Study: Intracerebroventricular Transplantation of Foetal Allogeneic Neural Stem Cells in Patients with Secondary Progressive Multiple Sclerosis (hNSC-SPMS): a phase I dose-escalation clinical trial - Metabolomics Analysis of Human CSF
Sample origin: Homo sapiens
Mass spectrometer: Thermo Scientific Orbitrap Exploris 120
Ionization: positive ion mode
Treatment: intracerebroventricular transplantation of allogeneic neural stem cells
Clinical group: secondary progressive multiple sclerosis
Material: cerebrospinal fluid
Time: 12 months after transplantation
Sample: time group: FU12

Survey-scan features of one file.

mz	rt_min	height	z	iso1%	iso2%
174.124	0.66	1.2e5	-	-	-
714.672	0.66	7.9e5	-	-	-
772.630	0.66	6.1e5	-	-	-
150.932	0.66	4.9e5	-	-	-
441.189	0.66	3.4e5	-	-	-
774.626	0.66	3.4e5	-	-	-
319.224	0.66	1.7e5	-	-	-
708.170	0.66	1.7e5	-	-	-
277.214	0.66	1.4e5	-	-	-
649.125	0.66	1.1e5	-	-	-
398.741	0.67	7.4e5	-	-	-
224.865	0.67	7.3e5	-	-	-
98.919	0.67	6.7e5	-	-	-
185.042	0.67	4.1e5	-	-	-
150.014	0.67	1.4e5	-	-	-
562.129	0.67	1.0e5	-	-	-
270.798	0.67	7.2e5	-	-	-
554.646	0.67	6.9e5	-	-	-
458.697	0.67	5.8e5	-	-	-
274.792	0.67	4.8e5	-	-	-
316.986	0.67	4.5e5	-	-	-
562.634	0.67	4.4e5	-	-	-
142.901	0.67	4.0e5	-	-	-
374.945	0.67	2.6e5	-	-	-
432.904	0.67	1.9e5	-	-	-
259.028	0.67	1.8e5	-	-	-
151.048	0.68	7.6e5	-	-	-
424.872	0.68	7.5e5	-	-	-
778.449	0.68	7.4e5	-	-	-
786.437	0.68	7.2e5	-	-	-
225.035	0.68	6.9e5	-	-	-
506.626	0.68	6.9e5	-	-	-
308.955	0.68	6.7e5	-	-	-
330.753	0.68	6.7e5	-	-	-
544.617	0.68	6.5e5	-	-	-
386.715	0.68	6.2e5	-	-	-
504.629	0.68	6.2e5	-	-	-
152.032	0.68	6.1e5	-	-	-
482.831	0.68	6.1e5	-	-	-
540.789	0.68	5.9e5	-	-	-
